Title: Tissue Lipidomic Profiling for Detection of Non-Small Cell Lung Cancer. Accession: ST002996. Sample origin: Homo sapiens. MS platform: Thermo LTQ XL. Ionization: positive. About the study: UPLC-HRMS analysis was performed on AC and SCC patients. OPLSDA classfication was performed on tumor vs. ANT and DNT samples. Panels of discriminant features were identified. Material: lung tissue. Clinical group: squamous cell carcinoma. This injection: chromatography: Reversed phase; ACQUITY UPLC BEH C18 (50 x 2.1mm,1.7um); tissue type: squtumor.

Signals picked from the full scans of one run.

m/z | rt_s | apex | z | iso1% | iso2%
184.0684 | 367 | 1.2e6 | - | - | -
779.8235 | 367 | 8.9e5 | - | - | -
729.5888 | 368 | 8.0e6 | 1 | 44 | -
783.4564 | 368 | 1.4e6 | - | - | -
116.0706 | 368 | 8.3e5 | - | - | -
196.1411 | 370 | 7.2e5 | - | - | -
787.5833 | 371 | 2.0e6 | - | - | -
784.1607 | 371 | 1.6e6 | - | - | -
750.5329 | 371 | 1.2e6 | - | - | -
781.9575 | 373 | 2.4e6 | - | - | -
202.1431 | 373 | 2.3e6 | - | - | -
830.5660 | 373 | 2.2e6 | - | - | -
905.5909 | 373 | 1.3e6 | - | - | -
725.5575 | 373 | 9.9e5 | - | - | -
748.5270 | 374 | 6.0e6 | - | - | -
722.5125 | 374 | 5.5e6 | 1 | 62 | -
716.5655 | 374 | 1.1e6 | - | - | -
754.5373 | 374 | 1.0e6 | - | - | -
202.3941 | 375 | 1.0e6 | - | - | -
183.1357 | 375 | 1.0e6 | - | - | -
928.5887 | 376 | 5.0e6 | 1 | 53 | -
884.6146 | 376 | 4.7e6 | 1 | 66 | 24
808.5051 | 376 | 4.4e6 | 1 | 53 | -
575.5026 | 376 | 1.2e6 | - | - | -
651.5347 | 378 | 4.5e6 | 1 | 48 | -
337.2733 | 378 | 2.6e6 | - | - | -
911.5626 | 378 | 2.3e6 | - | - | -
732.4853 | 378 | 2.3e6 | - | - | -
623.5016 | 379 | 1.0e6 | - | - | -
661.5279 | 381 | 2.3e6 | - | - | -
757.9871 | 382 | 2.8e6 | 1 | 38 | -
280.2633 | 382 | 8.5e5 | - | - | -
780.5534 | 384 | 4.3e6 | 1 | 48 | -
189.6394 | 385 | 5.3e6 | 2 | 14 | -
189.8902 | 385 | 2.3e6 | - | - | -
760.1416 | 385 | 1.4e6 | - | - | -
184.0686 | 385 | 1.1e6 | - | - | -
758.0177 | 387 | 1.6e6 | - | - | -
538.5191 | 387 | 1.5e6 | - | - | -
783.1703 | 387 | 1.1e6 | - | - | -
452.3217 | 387 | 8.7e5 | - | - | -
820.5835 | 389 | 4.2e6 | 1 | 49 | -
121.1225 | 391 | 7.4e6 | - | - | -
854.5726 | 391 | 3.9e6 | 1 | 57 | -
816.5523 | 391 | 3.1e6 | 1 | 60 | -
100.5086 | 392 | 3.3e6 | - | - | -
710.5110 | 393 | 1.7e6 | - | - | -
788.5965 | 395 | 4.1e6 | - | - | -
784.4885 | 395 | 2.3e6 | - | - | -
838.6117 | 395 | 1.3e6 | - | - | -
811.5309 | 395 | 1.1e6 | - | - | -
283.2818 | 395 | 1.0e6 | - | - | -
116.0708 | 395 | 9.1e5 | - | - | -
743.5769 | 396 | 1.2e6 | - | - | -
646.5490 | 397 | 1.4e6 | - | - | -
816.6211 | 397 | 8.2e5 | - | - | -
736.5849 | 398 | 1.5e6 | - | - | -
736.5112 | 398 | 1.3e6 | - | - | -
313.2734 | 398 | 8.6e5 | - | - | -
551.5029 | 401 | 6.2e6 | 1 | 40 | -
653.5488 | 401 | 5.2e6 | 1 | 57 | -
599.5034 | 401 | 3.0e6 | - | - | -
341.3049 | 401 | 2.9e6 | 1 | 29 | -
842.6308 | 401 | 2.3e6 | 1 | 64 | -
910.6313 | 401 | 1.7e6 | - | - | -
932.6154 | 401 | 1.4e6 | - | - | -
100.7314 | 401 | 9.6e5 | - | - | -
100.6201 | 402 | 2.8e6 | - | - | -
856.5829 | 402 | 1.6e6 | - | - | -
100.5087 | 403 | 5.2e6 | - | - | -
930.6044 | 403 | 4.3e6 | 1 | 55 | -
690.5070 | 403 | 4.1e6 | - | - | -
524.5036 | 403 | 3.7e6 | 1 | 37 | -
830.5663 | 403 | 1.3e6 | - | - | -
506.4929 | 404 | 3.4e6 | - | - | -
583.3250 | 404 | 7.7e5 | - | - | -
625.5190 | 406 | 3.0e6 | - | - | -
600.5072 | 406 | 1.6e6 | - | - | -
909.5464 | 406 | 1.4e6 | - | - | -
691.5106 | 407 | 1.9e6 | - | - | -
645.5446 | 407 | 1.7e6 | - | - | -
913.5777 | 409 | 1.3e6 | - | - | -
718.5638 | 409 | 9.5e5 | - | - | -
784.6460 | 410 | 4.1e6 | - | - | -
191.6407 | 410 | 1.2e6 | - | - | -
844.6205 | 412 | 2.2e6 | 1 | 55 | -
626.5220 | 412 | 1.8e6 | - | - | -
785.1893 | 412 | 1.5e6 | 1 | 47 | -
196.3942 | 412 | 1.3e6 | - | - | -
770.5868 | 413 | 1.5e6 | - | - | -
196.1433 | 414 | 2.2e6 | - | - | -
783.9978 | 414 | 1.3e6 | - | - | -
122.0812 | 414 | 9.5e5 | - | - | -
607.5084 | 415 | 1.6e6 | 1 | 59 | -
151.0613 | 415 | 1.2e6 | - | - | -
114.0664 | 415 | 5.9e5 | - | - | -
794.5599 | 417 | 2.4e6 | - | - | -
554.5141 | 417 | 1.4e6 | - | - | -
184.0686 | 417 | 9.9e5 | - | - | -
780.5881 | 417 | 5.6e5 | - | - | -
749.5829 | 419 | 1.5e6 | - | - | -
749.6087 | 419 | 7.0e5 | - | - | -
167.0127 | 419 | 6.4e5 | - | - | -
536.5034 | 420 | 2.6e6 | 1 | 38 | -
752.5399 | 420 | 1.2e6 | - | - | -
526.2928 | 421 | 1.4e6 | 1 | 51 | -
508.2821 | 421 | 9.4e5 | - | - | -
118.0864 | 421 | 6.7e5 | - | - | -
576.5067 | 422 | 1.0e6 | - | - | -
881.5929 | 423 | 6.8e6 | 1 | 39 | -
682.5392 | 423 | 4.2e6 | - | - | -
698.5121 | 423 | 1.1e6 | - | - | -
884.6145 | 423 | 8.5e5 | - | - | -
864.5668 | 425 | 3.3e6 | - | - | -
280.2633 | 425 | 8.5e5 | - | - | -
778.5362 | 426 | 2.8e6 | 1 | 55 | -
683.5425 | 427 | 2.2e6 | - | - | -
137.0456 | 427 | 1.5e6 | - | - | -
452.3212 | 427 | 1.3e6 | - | - | -
806.6030 | 427 | 1.2e6 | - | - | -
256.2631 | 427 | 7.2e5 | - | - | -
575.5020 | 428 | 3.0e6 | - | - | -
339.3449 | 428 | 1.4e6 | - | - | -
863.5643 | 429 | 6.9e6 | - | - | -
605.5405 | 429 | 3.7e6 | - | - | -
184.0776 | 429 | 1.0e6 | - | - | -
184.0689 | 429 | 1.0e6 | - | - | -
132.1019 | 429 | 7.1e5 | - | - | -
763.5302 | 430 | 6.1e6 | - | - | -
601.5180 | 430 | 4.1e6 | - | - | -
662.5719 | 430 | 1.8e6 | - | - | -
719.5317 | 430 | 1.6e6 | - | - | -
192.1446 | 430 | 1.4e6 | - | - | -
804.5537 | 430 | 9.5e5 | - | - | -
804.5888 | 431 | 2.8e6 | 1 | 59 | -
615.1796 | 431 | 1.5e6 | - | - | -
522.5976 | 431 | 1.4e6 | - | - | -
826.5582 | 433 | 2.0e6 | - | - | -
198.6485 | 433 | 1.2e6 | - | - | -
865.5716 | 434 | 1.7e6 | - | - | -
912.6465 | 434 | 1.3e6 | - | - | -
819.5711 | 436 | 1.6e6 | - | - | -
817.5905 | 436 | 1.5e6 | - | - | -
691.5450 | 436 | 1.2e6 | - | - | -
602.5221 | 437 | 1.6e6 | - | - | -
807.6371 | 437 | 1.4e6 | - | - | -
755.5411 | 437 | 1.3e6 | - | - | -
369.3510 | 437 | 7.6e5 | - | - | -
800.5586 | 438 | 6.0e6 | 1 | 57 | -
848.6145 | 438 | 1.5e6 | - | - | -
913.5784 | 438 | 8.7e5 | - | - | -
736.5267 | 438 | 7.3e5 | - | - | -
721.5868 | 440 | 9.0e5 | - | - | -
818.5682 | 441 | 2.5e6 | - | - | -
770.5632 | 441 | 1.6e6 | - | - | -
811.2217 | 441 | 1.2e6 | - | - | -
884.6165 | 441 | 9.8e5 | - | - | -
384.3469 | 442 | 2.8e6 | - | - | -
202.6470 | 442 | 2.4e6 | - | - | -
522.5245 | 442 | 2.2e6 | 1 | 49 | -
682.5628 | 442 | 1.3e6 | - | - | -
651.5348 | 442 | 1.3e6 | - | - | -
809.9733 | 444 | 1.4e6 | - | - | -
847.6395 | 444 | 1.3e6 | - | - | -
275.2580 | 444 | 1.0e6 | - | - | -
208.6470 | 444 | 8.7e5 | - | - | -
100.6201 | 444 | 7.7e5 | - | - | -
780.5892 | 445 | 6.4e6 | 1 | 63 | -
720.5804 | 445 | 3.5e6 | - | - | -
202.8979 | 445 | 1.3e6 | - | - | -
834.5178 | 445 | 1.3e6 | - | - | -
151.0613 | 446 | 1.2e6 | - | - | -
663.5745 | 446 | 1.0e6 | - | - | -
810.6638 | 448 | 4.6e6 | - | - | -
846.6355 | 449 | 2.2e6 | - | - | -
383.3304 | 449 | 1.2e6 | - | - | -
338.3414 | 450 | 5.8e6 | - | - | -
452.3216 | 450 | 1.4e6 | - | - | -
784.5091 | 451 | 1.4e6 | - | - | -
840.6270 | 453 | 2.2e6 | - | - | -
745.5426 | 453 | 1.1e6 | - | - | -
607.3893 | 453 | 9.1e5 | - | - | -
209.1509 | 453 | 6.5e5 | - | - | -
502.2925 | 455 | 5.9e6 | 1 | 31 | -
674.5112 | 455 | 2.0e6 | - | - | -
181.1290 | 455 | 1.7e6 | - | - | -
913.5792 | 455 | 1.5e6 | - | - | -
714.5865 | 455 | 1.2e6 | - | - | -
485.2854 | 455 | 1.2e6 | - | - | -
536.5039 | 455 | 1.1e6 | - | - | -
725.0545 | 455 | 8.7e5 | - | - | -
385.3498 | 455 | 8.0e5 | - | - | -
181.3799 | 455 | 8.0e5 | - | - | -
296.2583 | 455 | 6.1e5 | - | - | -
583.5081 | 456 | 6.6e6 | - | - | -
912.6468 | 456 | 4.4e6 | - | - | -
721.5065 | 456 | 4.3e6 | 1 | 45 | 73
584.5116 | 456 | 4.2e6 | - | - | -
806.6051 | 456 | 2.4e6 | - | - | -
609.5237 | 456 | 2.2e6 | - | - | -
